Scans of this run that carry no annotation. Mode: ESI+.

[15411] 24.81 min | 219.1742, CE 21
peakList = [(219.1743, 100), (203.0859, 39), (142.9101, 6)]

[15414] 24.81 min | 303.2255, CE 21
peakList = [(203.0852, 100), (102.1278, 73), (130.0138, 15), (216.7687, 15), (239.0699, 15), (181.8143, 15), (199.8447, 15)]

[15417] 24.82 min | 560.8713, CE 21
peakList = [(203.0849, 100), (158.9643, 42), (288.9209, 40), (76.9433, 27), (370.6983, 24), (293.0515, 24), (75.0155, 23), (203.7852, 23), (158.1008, 22), (341.3717, 22), (314.7144, 22), (197.1667, 21), (214.1842, 20)]

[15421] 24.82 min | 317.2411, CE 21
peakList = [(203.0850, 100), (102.1279, 41), (299.1618, 15), (197.1350, 13), (88.9277, 13)]

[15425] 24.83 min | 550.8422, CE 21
peakList = [(203.0858, 100), (414.8662, 26), (210.4982, 19), (173.5556, 16), (104.8322, 16), (120.5253, 16), (130.0265, 16), (182.4620, 16), (63.3859, 16), (441.6460, 15)]

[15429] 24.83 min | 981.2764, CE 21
peakList = [(981.2824, 100), (370.3194, 60), (378.9048, 50), (329.3358, 47), (357.0937, 44)]

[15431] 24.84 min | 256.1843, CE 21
peakList = [(256.1840, 100), (194.0093, 12), (100.8503, 2), (119.8330, 2)]

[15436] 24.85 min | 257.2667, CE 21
peakList = [(257.2669, 100), (136.8909, 7), (116.9277, 7), (212.2279, 7), (115.0495, 7), (93.9824, 6)]

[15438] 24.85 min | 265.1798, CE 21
peakList = [(265.1798, 100), (144.1655, 27), (171.0694, 26), (117.1470, 24)]

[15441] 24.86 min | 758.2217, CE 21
peakList = [(758.2211, 100), (299.0620, 32), (359.0284, 18), (429.0890, 16), (415.0370, 14), (355.0699, 13), (503.1088, 13), (239.0951, 10), (281.0505, 10), (184.0736, 8), (149.0449, 7), (167.0555, 5), (341.0174, 4), (225.0435, 4), (221.0843, 4), (295.1032, 3), (344.9779, 3), (639.3027, 3), (594.6897, 3), (157.0236, 3), (343.4006, 3), (321.2630, 2), (80.0363, 2), (198.1562, 2), (457.0839, 2)]

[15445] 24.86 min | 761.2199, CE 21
peakList = [(184.0732, 100), (761.2189, 88), (202.0779, 51), (203.0855, 11), (439.0699, 8), (139.8613, 7), (303.7713, 7), (170.8556, 7), (241.8277, 7), (196.8766, 7), (300.1463, 7), (180.8013, 7), (215.1207, 7)]

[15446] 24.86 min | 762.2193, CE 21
peakList = [(184.0736, 100), (762.2145, 62), (202.0776, 56), (203.0854, 17), (120.1604, 15), (117.8419, 12), (512.8784, 12), (110.8910, 11), (401.0293, 11), (92.8925, 11)]

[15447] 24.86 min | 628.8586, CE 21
peakList = [(202.0780, 100), (228.2642, 17), (70.0699, 16), (586.7008, 16), (591.2629, 16), (70.0914, 16), (483.3817, 16), (69.9641, 15), (228.1068, 15)]

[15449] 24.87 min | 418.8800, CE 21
peakList = [(202.0775, 100), (392.1996, 16), (62.0169, 15), (93.9631, 15), (156.8684, 15), (87.0896, 15), (211.2620, 14), (100.1257, 14)]

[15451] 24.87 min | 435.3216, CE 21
peakList = [(202.0779, 100), (210.6486, 20), (179.9273, 19), (231.8371, 19), (52.3489, 18), (155.6445, 18), (59.5448, 17)]

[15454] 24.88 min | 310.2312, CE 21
peakList = [(310.2310, 100), (202.0781, 93), (207.1861, 49), (125.1075, 38), (106.8634, 19), (127.9192, 18), (53.0074, 17), (127.9642, 17)]

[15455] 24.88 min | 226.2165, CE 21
peakList = [(226.2166, 100), (202.0779, 63), (154.1596, 22), (203.0841, 18), (90.9768, 16), (158.9633, 15), (56.9954, 13)]

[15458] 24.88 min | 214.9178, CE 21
peakList = [(202.0780, 100), (186.9232, 22), (174.8809, 18)]

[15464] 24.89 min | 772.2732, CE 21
peakList = [(202.0779, 100), (772.2770, 38), (414.4041, 16), (203.0840, 15), (251.8433, 15)]

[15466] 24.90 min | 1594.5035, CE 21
peakList = [(202.0781, 100), (624.5999, 25), (383.4291, 24), (812.6654, 23), (191.5917, 22), (183.2000, 21), (1168.2740, 21), (1244.6846, 21), (187.3858, 21), (191.3789, 20), (226.3179, 19), (170.9724, 19)]

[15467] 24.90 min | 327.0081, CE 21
peakList = [(202.0779, 100), (203.0841, 25), (92.0348, 17), (249.0246, 17), (253.8375, 16), (95.0432, 16), (76.9193, 15), (191.8314, 15), (166.1510, 15)]

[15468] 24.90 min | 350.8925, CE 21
peakList = [(202.0777, 100), (350.8936, 18), (90.9764, 16), (161.0474, 15), (196.2283, 15), (214.9875, 14), (278.8749, 14), (56.9817, 13), (94.1039, 12)]

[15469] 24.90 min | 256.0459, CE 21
peakList = [(256.0461, 100), (194.0093, 55), (202.0779, 37), (72.0499, 7), (69.0334, 6), (239.0151, 6), (69.9634, 6)]

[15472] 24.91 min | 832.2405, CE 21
peakList = [(832.2408, 100), (355.0698, 63), (203.0858, 40), (299.0619, 16), (415.0375, 15), (281.0511, 14), (221.0844, 12), (359.0293, 10), (149.0449, 9), (778.9391, 9), (239.0950, 8), (429.0874, 8), (695.7405, 7), (422.0259, 7), (591.9031, 6)]

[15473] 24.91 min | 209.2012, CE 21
peakList = [(209.2011, 100), (103.9747, 2)]

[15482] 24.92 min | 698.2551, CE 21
peakList = [(203.0854, 100), (698.2556, 92), (239.0948, 46), (299.0629, 36), (221.0845, 32), (369.1226, 31), (149.0449, 22), (295.1047, 18), (252.8305, 17), (636.6736, 17), (659.2516, 16), (685.6553, 16), (673.4316, 16), (104.0292, 16), (668.1260, 16), (538.9350, 15), (445.6913, 15), (227.2689, 15), (680.9988, 14)]

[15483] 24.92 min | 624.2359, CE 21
peakList = [(203.0852, 100), (624.2349, 42), (239.0954, 16), (440.2401, 16), (328.2686, 15), (192.8749, 15), (299.0620, 15), (335.1645, 15), (295.1034, 14), (89.0632, 14), (138.1445, 13)]

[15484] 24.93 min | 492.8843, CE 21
peakList = [(203.0854, 100), (102.1278, 81), (158.9639, 75), (288.9221, 26), (294.8326, 18), (419.9917, 16), (53.0366, 16), (85.9781, 15), (67.9267, 15), (295.9974, 15), (268.9419, 14)]

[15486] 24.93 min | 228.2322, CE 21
peakList = [(228.2321, 100), (203.0851, 46), (195.3670, 8), (62.8097, 7), (197.2223, 6), (172.5069, 6), (105.3299, 5), (180.7607, 5)]

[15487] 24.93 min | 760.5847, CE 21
peakList = [(184.0736, 100), (299.0614, 69), (281.0521, 37), (149.0451, 34), (431.0879, 34), (357.0677, 34), (355.0708, 33), (760.5881, 33), (359.0291, 33), (301.0599, 33), (417.0356, 30), (282.0523, 29), (221.0843, 29), (239.0954, 28), (506.1054, 25), (505.1054, 20), (300.0617, 18), (430.0904, 18), (738.3735, 16), (416.0374, 16), (132.0952, 15), (458.5368, 15), (132.8884, 14)]

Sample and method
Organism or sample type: Homo sapiens; human cytomegalovirus
Mass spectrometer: Thermo Orbitrap Exploris 240
Study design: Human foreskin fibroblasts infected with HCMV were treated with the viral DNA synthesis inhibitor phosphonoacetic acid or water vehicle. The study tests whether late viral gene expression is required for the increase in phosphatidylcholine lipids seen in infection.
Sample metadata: method: positive mode, reversed phase C18; dose: 100 ug/mL; material: cultured primary fibroblast cells; time: 72 hours post infection; strain: primary human foreskin fibroblasts (HFF); treatment: HCMV infection with phosphonoacetic acid
Data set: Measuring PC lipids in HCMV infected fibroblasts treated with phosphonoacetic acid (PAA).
